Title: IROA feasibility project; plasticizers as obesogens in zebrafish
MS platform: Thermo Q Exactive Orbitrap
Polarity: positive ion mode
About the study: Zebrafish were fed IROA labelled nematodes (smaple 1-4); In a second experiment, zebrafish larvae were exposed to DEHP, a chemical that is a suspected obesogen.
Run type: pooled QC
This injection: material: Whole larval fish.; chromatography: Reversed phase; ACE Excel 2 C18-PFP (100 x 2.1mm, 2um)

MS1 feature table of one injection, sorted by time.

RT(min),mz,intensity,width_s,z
0.76,120.102,9.1e5,2,-
0.76,110.029,7.2e5,2,-
0.76,150.112,5.7e5,1,-
0.76,220.067,5.6e5,2,-
0.76,236.079,4.6e5,1,-
0.76,210.017,4.0e5,2,1
0.76,255.027,3.5e5,2,-
0.76,143.054,2.4e5,2,-
0.76,98.996,2.1e5,2,-
0.76,225.991,1.9e5,2,-
0.77,205.024,9.9e5,2,-
0.77,309.128,4.3e5,3,1
0.77,236.041,2.7e5,2,-
0.77,245.073,2.3e5,2,-
0.77,373.180,1.9e5,1,-
0.77,325.054,1.8e5,2,-
0.77,175.071,1.7e5,3,-
0.77,178.548,1.5e5,2,-
0.77,149.026,4.8e5,2,-
0.77,220.997,2.6e5,2,-
0.77,265.055,2.1e5,2,-
0.77,74.023,1.7e5,1,-
0.77,98.024,1.7e5,2,-
0.77,191.065,1.6e5,2,-
0.77,181.008,1.4e5,2,-
0.77,306.213,4.1e5,1,-
0.77,113.071,3.2e5,2,1
0.77,180.043,3.2e5,2,-
0.77,315.164,3.0e5,1,-
0.77,88.023,2.5e5,1,-
0.77,292.150,2.2e5,1,1
0.77,177.100,2.1e5,2,-
0.77,305.113,1.4e5,1,-
0.77,70.065,1.4e5,2,-
0.77,315.201,1.4e5,1,-
0.78,144.992,5.2e5,3,-
0.78,75.044,5.1e5,1,-
0.78,164.128,3.0e5,2,-
0.78,126.037,2.1e5,1,-
0.78,237.180,1.4e5,1,-
0.78,160.964,1.4e5,2,-
0.78,163.003,1.4e5,3,-
0.78,156.036,5.0e5,1,2
0.78,100.029,3.6e5,3,-
0.78,117.066,3.5e5,2,-
0.78,88.521,3.2e5,3,-
0.78,70.012,1.6e5,1,-
0.78,91.039,1.4e5,3,-
0.78,137.045,1.4e5,2,-
0.79,93.055,1.2e6,2,-
0.79,139.531,6.1e5,3,-
0.79,237.038,2.5e5,2,-
0.79,105.026,1.9e5,2,-
0.79,177.007,7.2e5,2,-
0.79,112.028,7.1e5,1,-
0.79,273.120,6.0e5,2,1
0.79,134.027,4.4e5,2,-
0.79,104.528,4.1e5,2,-
0.79,88.023,3.8e5,1,-
0.79,100.050,2.3e5,1,-
0.79,192.979,1.8e5,2,-
0.79,207.097,1.8e5,3,-
0.79,134.081,1.1e6,3,-
0.79,95.523,4.7e5,2,-
0.79,310.112,2.9e5,3,-
0.79,130.526,2.1e5,2,-
0.79,70.012,3.3e5,1,-
0.79,117.055,2.9e5,4,-
0.80,181.032,8.1e5,2,-
0.80,128.521,2.1e5,2,-
0.80,137.527,1.9e5,1,-
0.80,145.096,1.5e5,2,-
0.80,148.038,8.1e5,1,-
0.80,116.046,6.8e5,2,-
0.80,192.046,3.6e5,2,-
0.80,203.138,1.9e5,3,-
0.80,119.083,7.4e5,2,-
0.80,230.072,3.7e5,1,-
0.80,116.053,2.0e5,3,-
0.81,249.027,6.0e5,3,-
0.81,162.076,3.2e5,3,-
0.81,222.096,2.6e5,3,-
0.81,141.035,2.1e5,2,-
0.81,161.093,2.0e5,3,-
0.81,225.107,2.0e5,2,-
0.81,274.082,2.2e5,2,2
0.81,186.076,1.6e5,2,-
0.81,140.538,1.4e6,3,-
0.81,203.031,5.6e5,2,-
0.81,413.097,3.6e5,2,1
0.81,83.049,2.4e5,2,-
0.81,106.110,2.4e5,1,-
0.81,143.543,2.1e5,2,-
0.82,147.065,1.1e6,5,1
0.82,111.044,1.0e6,3,1
0.82,81.033,9.1e5,3,-
0.82,192.035,5.3e5,2,2
0.82,204.086,5.3e5,3,-
0.82,263.071,4.2e5,2,-
0.82,189.073,2.3e5,2,-
